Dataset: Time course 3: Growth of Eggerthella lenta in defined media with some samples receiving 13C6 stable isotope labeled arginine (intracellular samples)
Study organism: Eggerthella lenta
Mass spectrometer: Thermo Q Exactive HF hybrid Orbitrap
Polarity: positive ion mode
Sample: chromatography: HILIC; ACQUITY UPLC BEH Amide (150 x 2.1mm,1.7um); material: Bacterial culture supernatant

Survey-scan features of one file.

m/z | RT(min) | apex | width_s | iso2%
70.065 | 1.04 | 8.4e5 | 1 | -
77.039 | 1.04 | 8.2e5 | 1 | -
122.964 | 1.04 | 7.0e5 | 1 | -
115.095 | 1.04 | 6.5e5 | 1 | -
83.060 | 1.04 | 6.4e5 | 1 | -
88.112 | 1.04 | 6.0e5 | 1 | -
213.215 | 1.04 | 5.9e5 | 1 | -
158.137 | 1.04 | 5.9e5 | 3 | -
157.170 | 1.04 | 5.8e5 | 3 | -
184.134 | 1.04 | 5.4e5 | 2 | -
300.898 | 1.04 | 4.8e5 | 1 | -
148.112 | 1.04 | 3.8e5 | 3 | -
258.886 | 1.04 | 3.5e5 | 3 | -
196.180 | 1.04 | 3.1e5 | 8 | -
133.960 | 1.05 | 8.1e5 | 3 | -
329.919 | 1.05 | 8.0e5 | 12 | -
116.972 | 1.05 | 7.7e5 | 4 | -
158.165 | 1.05 | 7.1e5 | 2 | -
296.259 | 1.05 | 7.0e5 | 2 | -
114.956 | 1.05 | 6.7e5 | 7 | -
244.867 | 1.05 | 6.3e5 | 3 | -
182.962 | 1.05 | 6.1e5 | 3 | -
366.799 | 1.05 | 6.1e5 | 3 | -
100.957 | 1.05 | 6.0e5 | 2 | -
431.824 | 1.05 | 5.8e5 | 6 | -
98.969 | 1.05 | 5.7e5 | 8 | -
111.968 | 1.05 | 5.4e5 | 8 | -
145.979 | 1.05 | 5.2e5 | 6 | -
96.972 | 1.05 | 4.9e5 | 9 | -
536.728 | 1.05 | 4.7e5 | 3 | -
316.797 | 1.05 | 4.7e5 | 2 | -
96.961 | 1.05 | 4.4e5 | 10 | -
432.823 | 1.05 | 4.3e5 | 2 | -
405.824 | 1.05 | 4.2e5 | 3 | -
142.956 | 1.05 | 4.1e5 | 7 | -
357.824 | 1.05 | 3.8e5 | 3 | -
88.932 | 1.05 | 3.5e5 | 6 | -
314.015 | 1.05 | 3.0e5 | 7 | -
407.825 | 1.05 | 2.9e5 | 3 | -
245.866 | 1.05 | 2.8e5 | 5 | -
130.967 | 1.05 | 2.5e5 | 5 | -
391.797 | 1.05 | 2.5e5 | 3 | -
462.728 | 1.05 | 2.4e5 | 2 | -
154.967 | 1.05 | 2.3e5 | 3 | -
116.952 | 1.05 | 2.3e5 | 6 | -
62.929 | 1.05 | 2.1e5 | 3 | -
272.903 | 1.05 | 1.7e5 | 7 | -
473.265 | 1.06 | 6.3e5 | 2 | -
135.081 | 1.06 | 6.2e5 | 3 | -
214.109 | 1.06 | 5.7e5 | 9 | -
115.316 | 1.06 | 4.6e5 | 2 | -
390.798 | 1.06 | 3.8e5 | 3 | -
107.086 | 1.06 | 3.8e5 | 2 | -
117.980 | 1.06 | 3.5e5 | 4 | -
115.319 | 1.06 | 3.1e5 | 2 | -
304.903 | 1.06 | 2.3e5 | 2 | -
105.070 | 1.06 | 1.8e5 | 3 | -
155.974 | 1.06 | 1.8e5 | 8 | -
91.054 | 1.07 | 7.6e5 | 3 | -
108.058 | 1.07 | 4.7e5 | 2 | -
182.976 | 1.07 | 4.3e5 | 4 | -
182.993 | 1.07 | 4.0e5 | 12 | -
214.116 | 1.07 | 2.9e5 | 9 | -
233.915 | 1.07 | 2.7e5 | 3 | -
201.865 | 1.07 | 1.1e5 | 2 | -
228.196 | 1.08 | 7.8e5 | 3 | -
141.964 | 1.08 | 7.7e5 | 7 | -
214.034 | 1.08 | 7.0e5 | 9 | -
142.991 | 1.08 | 6.1e5 | 30 | -
139.999 | 1.08 | 3.1e5 | 8 | -
126.968 | 1.08 | 2.9e5 | 6 | -
183.985 | 1.08 | 2.9e5 | 11 | -
273.254 | 1.08 | 2.6e5 | 3 | -
147.952 | 1.08 | 2.0e5 | 6 | -
182.939 | 1.08 | 1.7e5 | 9 | -
115.979 | 1.08 | 1.6e5 | 12 | -
368.794 | 1.08 | 1.5e5 | 3 | -
217.098 | 1.08 | 1.4e5 | 5 | -
459.250 | 1.08 | 1.3e5 | 2 | -
214.145 | 1.08 | 6.9e5 | 6 | -
343.332 | 1.08 | 6.0e5 | 3 | -
214.972 | 1.08 | 4.7e5 | 3 | -
141.927 | 1.08 | 3.0e5 | 9 | -
141.967 | 1.08 | 2.6e5 | 10 | -
89.940 | 1.08 | 2.3e5 | 8 | -
202.123 | 1.08 | 2.1e5 | 336 | -
164.137 | 1.08 | 2.0e5 | 6 | -
144.991 | 1.08 | 1.8e5 | 8 | -
190.979 | 1.08 | 1.4e5 | 4 | -
70.942 | 1.08 | 1.1e5 | 6 | -
198.022 | 1.09 | 8.4e5 | 2 | -
200.165 | 1.09 | 1.9e5 | 7 | -
74.100 | 1.10 | 2.4e5 | 8 | -
144.971 | 1.10 | 1.8e5 | 4 | -
141.929 | 1.10 | 1.3e5 | 12 | -
312.043 | 1.11 | 6.6e5 | 2 | -
120.056 | 1.11 | 5.7e5 | 2 | -
359.327 | 1.11 | 5.6e5 | 2 | -
289.249 | 1.11 | 5.1e5 | 2 | -
296.259 | 1.11 | 4.8e5 | 2 | -
84.081 | 1.11 | 3.8e5 | 13 | -
172.134 | 1.11 | 3.4e5 | 6 | -
102.091 | 1.11 | 1.7e5 | 10 | -
339.137 | 1.11 | 1.5e5 | 3 | -
97.965 | 1.11 | 1.5e5 | 5 | -
90.507 | 1.11 | 1.5e5 | 2 | -
89.060 | 1.11 | 1.3e5 | 7 | -
449.815 | 1.11 | 1.2e5 | 3 | -
337.121 | 1.11 | 1.1e5 | 5 | -
437.815 | 1.11 | 9.1e4 | 8 | -
130.159 | 1.12 | 7.0e5 | 2 | -
230.248 | 1.12 | 6.4e5 | 3 | -
128.951 | 1.12 | 6.1e5 | 26 | -
99.512 | 1.12 | 5.8e5 | 6 | -
163.991 | 1.12 | 5.2e5 | 2 | -
111.020 | 1.12 | 4.9e5 | 2 | -
97.515 | 1.12 | 4.4e5 | 2 | -
99.014 | 1.12 | 4.3e5 | 3 | -
184.540 | 1.12 | 4.0e5 | 2 | -
137.000 | 1.12 | 4.0e5 | 13 | -
107.070 | 1.12 | 3.9e5 | 4 | -
105.045 | 1.12 | 3.6e5 | 10 | -
192.138 | 1.12 | 3.5e5 | 35 | -
144.976 | 1.12 | 3.2e5 | 9 | -
185.984 | 1.12 | 3.2e5 | 9 | -
304.892 | 1.12 | 2.6e5 | 3 | -
110.522 | 1.12 | 2.5e5 | 3 | -
160.973 | 1.12 | 2.5e5 | 9 | -
170.027 | 1.12 | 2.4e5 | 8 | -
141.948 | 1.12 | 2.3e5 | 7 | -
137.988 | 1.12 | 2.3e5 | 12 | -
182.191 | 1.12 | 2.2e5 | 4 | -
274.274 | 1.12 | 2.2e5 | 3 | -
73.065 | 1.12 | 2.1e5 | 4 | -
112.018 | 1.12 | 1.9e5 | 6 | -
272.295 | 1.12 | 1.9e5 | 2 | -
408.788 | 1.12 | 1.7e5 | 6 | -
494.812 | 1.12 | 1.7e5 | 3 | -
197.001 | 1.12 | 1.3e5 | 24 | -
145.015 | 1.12 | 1.2e5 | 8 | -
156.102 | 1.12 | 8.4e4 | 4 | -
98.060 | 1.12 | 8.4e4 | 2 | -
196.220 | 1.12 | 8.2e4 | 24 | -
210.059 | 1.13 | 6.7e5 | 7 | -
302.269 | 1.13 | 4.6e5 | 2 | -
230.176 | 1.13 | 4.1e5 | 2 | -
212.165 | 1.13 | 3.6e5 | 3 | -
142.996 | 1.13 | 2.9e5 | 9 | -
133.106 | 1.13 | 2.5e5 | 11 | -
170.118 | 1.13 | 1.6e5 | 7 | -
143.082 | 1.13 | 1.3e5 | 7 | -
124.076 | 1.13 | 1.3e5 | 3 | -
144.066 | 1.13 | 1.3e5 | 8 | -
220.133 | 1.13 | 1.3e5 | 5 | -
146.081 | 1.13 | 1.2e5 | 7 | -
95.049 | 1.14 | 2.9e5 | 8 | -
115.087 | 1.14 | 2.3e5 | 55 | -
180.160 | 1.14 | 2.1e5 | 9 | -
74.060 | 1.14 | 1.8e5 | 6 | -
94.065 | 1.14 | 1.4e5 | 4 | -
99.969 | 1.14 | 1.1e5 | 2 | -
187.017 | 1.14 | 9.1e4 | 4 | -
148.133 | 1.15 | 6.2e5 | 5 | -
214.973 | 1.15 | 3.0e5 | 3 | -
166.098 | 1.15 | 2.6e5 | 3 | -
213.211 | 1.15 | 2.6e5 | 3 | -
120.066 | 1.15 | 2.2e5 | 9 | -
247.865 | 1.15 | 1.1e5 | 6 | -
158.097 | 1.15 | 9.8e4 | 6 | -
173.985 | 1.15 | 9.7e4 | 6 | -
142.436 | 1.15 | 6.8e4 | 12 | -
172.957 | 1.16 | 5.8e5 | 10 | -
131.930 | 1.16 | 3.2e5 | 9 | -
128.071 | 1.16 | 2.6e5 | 9 | -
120.081 | 1.16 | 2.5e5 | 37 | -
174.953 | 1.16 | 2.1e5 | 7 | -
136.076 | 1.16 | 1.5e5 | 6 | -
136.062 | 1.16 | 1.3e5 | 8 | -
74.108 | 1.16 | 1.3e5 | 18 | -
102.055 | 1.16 | 8.6e4 | 8 | -
474.846 | 1.16 | 8.1e4 | 4 | -
84.045 | 1.16 | 7.3e4 | 12 | -
167.090 | 1.16 | 7.2e4 | 4 | -
88.095 | 1.16 | 6.4e4 | 4 | -
286.274 | 1.17 | 2.7e5 | 5 | -
187.127 | 1.17 | 2.6e5 | 12 | -
224.201 | 1.17 | 2.4e5 | 336 | -
318.887 | 1.17 | 2.3e5 | 6 | -
141.990 | 1.17 | 1.8e5 | 17 | -
198.149 | 1.17 | 1.1e5 | 3 | -
170.961 | 1.17 | 6.1e4 | 3 | -
235.914 | 1.17 | 1.4e5 | 4 | -
410.804 | 1.17 | 1.4e5 | 5 | -
462.728 | 1.17 | 1.2e5 | 4 | -
130.123 | 1.17 | 9.6e4 | 4 | -
93.074 | 1.17 | 7.6e4 | 4 | -
419.840 | 1.17 | 7.0e4 | 2 | -
224.012 | 1.19 | 3.7e5 | 36 | -
182.973 | 1.19 | 1.7e5 | 7 | -
404.816 | 1.19 | 1.3e5 | 4 | -
98.060 | 1.19 | 6.1e4 | 4 | -
391.796 | 1.20 | 1.5e5 | 5 | -
169.977 | 1.20 | 1.3e5 | 8 | -
368.794 | 1.20 | 1.3e5 | 5 | -
118.943 | 1.20 | 1.1e5 | 17 | -
320.884 | 1.20 | 8.4e4 | 3 | -
283.899 | 1.20 | 7.1e4 | 4 | -
90.507 | 1.20 | 6.7e4 | 5 | -
200.996 | 1.21 | 6.8e5 | 9 | -
299.913 | 1.21 | 6.4e5 | 5 | -
464.723 | 1.21 | 5.3e5 | 4 | -
327.919 | 1.21 | 4.6e5 | 8 | -
188.979 | 1.21 | 3.8e5 | 29 | -
505.750 | 1.21 | 3.4e5 | 4 | -
160.965 | 1.21 | 3.4e5 | 7 | -
378.814 | 1.21 | 2.8e5 | 5 | -
316.797 | 1.21 | 2.5e5 | 3 | -
258.886 | 1.21 | 1.9e5 | 4 | -
144.977 | 1.21 | 1.9e5 | 22 | -
233.915 | 1.21 | 1.9e5 | 5 | -
226.012 | 1.21 | 1.8e5 | 12 | -
437.796 | 1.21 | 1.5e5 | 4 | -
201.976 | 1.21 | 1.3e5 | 7 | -
108.081 | 1.21 | 1.3e5 | 5 | -
276.897 | 1.21 | 1.1e5 | 6 | -
363.790 | 1.21 | 9.6e4 | 4 | -
82.228 | 1.21 | 9.4e4 | 10 | -
297.917 | 1.21 | 9.4e4 | 3 | -
220.171 | 1.21 | 8.1e4 | 13 | -
82.229 | 1.21 | 7.7e4 | 4 | -
259.894 | 1.21 | 7.6e4 | 4 | -
400.846 | 1.21 | 7.5e4 | 5 | -
141.484 | 1.21 | 7.3e4 | 6 | -
409.821 | 1.21 | 5.9e4 | 2 | -
89.507 | 1.22 | 6.9e5 | 4 | -
158.949 | 1.22 | 3.9e5 | 7 | -
201.992 | 1.22 | 2.8e5 | 7 | -
99.014 | 1.22 | 2.8e5 | 3 | -
144.976 | 1.22 | 2.6e5 | 5 | -
163.991 | 1.22 | 2.6e5 | 4 | -
129.959 | 1.22 | 2.5e5 | 12 | -
98.014 | 1.22 | 1.6e5 | 3 | -
111.985 | 1.22 | 1.3e5 | 13 | -
140.967 | 1.22 | 1.3e5 | 7 | -
197.980 | 1.22 | 9.5e4 | 4 | -
70.942 | 1.22 | 8.9e4 | 9 | -
145.014 | 1.22 | 8.0e4 | 26 | -
112.076 | 1.22 | 6.8e4 | 29 | -
266.259 | 1.22 | 6.2e4 | 15 | -
277.028 | 1.23 | 6.6e5 | 2 | -
375.941 | 1.23 | 5.7e5 | 2 | -
99.512 | 1.23 | 5.1e5 | 28 | -
188.016 | 1.23 | 4.1e5 | 2 | -
154.990 | 1.23 | 4.0e5 | 5 | -
111.020 | 1.23 | 3.5e5 | 20 | -
87.004 | 1.23 | 1.7e5 | 5 | -
77.999 | 1.23 | 1.5e5 | 4 | -
182.940 | 1.23 | 1.2e5 | 23 | -
133.927 | 1.23 | 1.1e5 | 13 | -
97.965 | 1.23 | 1.1e5 | 18 | -
148.112 | 1.23 | 1.0e5 | 7 | -
176.960 | 1.23 | 9.9e4 | 6 | -
196.048 | 1.23 | 8.8e4 | 4 | -
91.054 | 1.24 | 4.4e5 | 3 | -
97.515 | 1.24 | 3.5e5 | 4 | -
190.016 | 1.24 | 3.3e5 | 2 | -
336.909 | 1.24 | 2.9e5 | 2 | -
144.989 | 1.24 | 2.9e5 | 19 | -
230.011 | 1.24 | 2.8e5 | 2 | -
272.035 | 1.24 | 2.0e5 | 2 | -
110.522 | 1.24 | 1.7e5 | 4 | -
109.023 | 1.24 | 1.4e5 | 4 | -
122.964 | 1.24 | 1.1e5 | 6 | -
97.973 | 1.24 | 7.9e4 | 3 | -
144.963 | 1.24 | 7.9e4 | 19 | -
89.107 | 1.24 | 6.8e4 | 3 | -
125.972 | 1.25 | 2.3e5 | 29 | -
466.812 | 1.26 | 4.7e5 | 2 | -
338.892 | 1.26 | 4.4e5 | 2 | -
359.913 | 1.26 | 3.6e5 | 2 | -
363.908 | 1.26 | 2.9e5 | 2 | -
289.027 | 1.27 | 6.8e5 | 2 | -
310.048 | 1.27 | 6.4e5 | 2 | -
375.921 | 1.27 | 5.2e5 | 2 | -
155.070 | 1.27 | 3.6e5 | 2 | -
198.177 | 1.27 | 2.5e5 | 6 | -
97.933 | 1.27 | 5.0e4 | 6 | -
521.851 | 1.28 | 1.9e5 | 2 | -
139.087 | 1.29 | 1.1e5 | 9 | -
186.169 | 1.29 | 1.1e5 | 31 | -
140.967 | 1.29 | 1.0e5 | 10 | -
209.946 | 1.29 | 7.2e4 | 36 | -
200.074 | 1.29 | 5.1e4 | 5 | -
198.196 | 1.30 | 9.0e4 | 11 | -
190.123 | 1.30 | 6.1e4 | 50 | -
158.998 | 1.30 | 4.6e4 | 6 | -
214.060 | 1.31 | 1.3e5 | 7 | -
214.123 | 1.31 | 1.1e5 | 8 | -
217.098 | 1.31 | 7.8e4 | 41 | -
182.967 | 1.31 | 6.3e4 | 5 | -
536.728 | 1.31 | 6.2e4 | 25 | -
392.793 | 1.32 | 3.4e5 | 14 | -
183.985 | 1.32 | 2.1e5 | 7 | -
432.823 | 1.32 | 1.3e5 | 15 | -
197.167 | 1.32 | 1.1e5 | 3 | -
407.824 | 1.32 | 9.8e4 | 22 | -
182.942 | 1.32 | 9.0e4 | 4 | -
145.015 | 1.32 | 6.7e4 | 13 | -
218.154 | 1.32 | 6.6e4 | 12 | -
302.916 | 1.32 | 5.1e4 | 4 | -
73.065 | 1.32 | 4.5e4 | 5 | -
198.177 | 1.33 | 2.6e5 | 3 | -
214.137 | 1.33 | 8.0e4 | 5 | -
90.507 | 1.33 | 7.3e4 | 9 | -
213.197 | 1.33 | 7.2e4 | 19 | -
247.217 | 1.33 | 6.7e4 | 12 | -
98.966 | 1.33 | 6.1e4 | 4 | -
99.100 | 1.33 | 5.5e4 | 11 | -
289.249 | 1.34 | 3.2e5 | 2 | -
166.032 | 1.34 | 2.1e5 | 5 | -
339.137 | 1.34 | 1.6e5 | 2 | -
258.886 | 1.34 | 6.6e4 | 13 | -
84.946 | 1.34 | 5.3e4 | 4 | -
165.025 | 1.34 | 5.1e4 | 4 | -
82.228 | 1.34 | 4.4e4 | 19 | -
215.105 | 1.36 | 1.5e5 | 7 | -
208.170 | 1.36 | 7.8e4 | 6 | -
78.042 | 1.36 | 7.0e4 | 43 | -
298.893 | 1.36 | 7.0e4 | 20 | -
213.077 | 1.36 | 5.7e4 | 11 | -
198.177 | 1.36 | 2.5e5 | 5 | -
177.999 | 1.36 | 1.7e5 | 15 | -
408.788 | 1.36 | 1.5e5 | 21 | -
313.144 | 1.36 | 8.0e4 | 20 | -
158.097 | 1.36 | 8.0e4 | 23 | -
197.166 | 1.36 | 6.2e4 | 11 | -
122.060 | 1.36 | 5.9e4 | 8 | -
293.883 | 1.36 | 5.8e4 | 3 | -
449.815 | 1.37 | 1.1e5 | 21 | -
356.044 | 1.37 | 6.8e4 | 26 | -
362.803 | 1.37 | 6.2e4 | 7 | -
143.118 | 1.37 | 5.6e4 | 8 | -
212.165 | 1.38 | 7.2e5 | 2 | -
195.994 | 1.38 | 1.4e5 | 48 | -
141.953 | 1.39 | 4.0e5 | 18 | -
99.014 | 1.39 | 1.1e5 | 4 | -
76.039 | 1.39 | 7.3e4 | 41 | -
394.794 | 1.39 | 6.2e4 | 9 | -
99.055 | 1.39 | 5.9e4 | 8 | -
221.994 | 1.39 | 5.5e4 | 5 | -
144.994 | 1.39 | 5.2e4 | 4 | -
211.181 | 1.40 | 1.4e5 | 20 | -
127.039 | 1.40 | 9.8e4 | 7 | -
214.046 | 1.40 | 8.5e4 | 4 | -
214.130 | 1.40 | 8.4e4 | 8 | -
234.115 | 1.40 | 8.0e4 | 33 | -
290.887 | 1.40 | 7.6e4 | 17 | -
183.962 | 1.40 | 6.6e4 | 5 | -
201.866 | 1.40 | 5.9e4 | 12 | -
155.155 | 1.40 | 5.9e4 | 4 | -
119.975 | 1.40 | 5.4e4 | 7 | -
223.055 | 1.40 | 4.5e4 | 9 | -
196.154 | 1.41 | 9.1e4 | 3 | -
177.980 | 1.41 | 5.9e4 | 7 | -
141.484 | 1.41 | 5.0e4 | 9 | -
183.031 | 1.42 | 1.2e5 | 33 | -
214.057 | 1.42 | 7.5e4 | 9 | -
103.958 | 1.42 | 6.2e4 | 7 | -
182.292 | 1.42 | 4.5e4 | 3 | -
112.095 | 1.42 | 4.3e4 | 3 | -
141.991 | 1.43 | 9.0e4 | 15 | -
198.196 | 1.43 | 8.0e4 | 5 | -
74.109 | 1.43 | 7.4e4 | 12 | -
239.150 | 1.43 | 5.6e4 | 10 | -
355.877 | 1.43 | 5.2e4 | 5 | -
391.796 | 1.43 | 5.0e4 | 5 | -
200.075 | 1.43 | 4.3e4 | 10 | -
198.149 | 1.44 | 4.1e5 | 3 | -
216.160 | 1.44 | 3.8e5 | 3 | -
341.924 | 1.44 | 2.0e5 | 65 | -
160.973 | 1.44 | 2.0e5 | 51 | -
140.967 | 1.44 | 1.1e5 | 7 | -
98.071 | 1.44 | 1.0e5 | 64 | -
390.798 | 1.44 | 7.5e4 | 19 | -
214.133 | 1.44 | 7.5e4 | 9 | -
214.051 | 1.44 | 7.1e4 | 6 | -
91.054 | 1.44 | 5.5e4 | 4 | -
494.813 | 1.44 | 5.1e4 | 26 | -
170.154 | 1.44 | 5.1e4 | 5 | -
139.993 | 1.44 | 4.9e4 | 3 | -
363.790 | 1.44 | 4.5e4 | 7 | -
60.045 | 1.46 | 6.4e5 | 82 | -
289.027 | 1.46 | 5.2e5 | 3 | -
182.962 | 1.46 | 3.8e5 | 46 | -
393.931 | 1.46 | 3.4e5 | 2 | -
198.177 | 1.46 | 2.8e5 | 5 | -
434.958 | 1.46 | 1.9e5 | 2 | -
197.168 | 1.46 | 1.0e5 | 9 | -
183.002 | 1.46 | 9.1e4 | 11 | -
105.070 | 1.46 | 5.9e4 | 9 | -
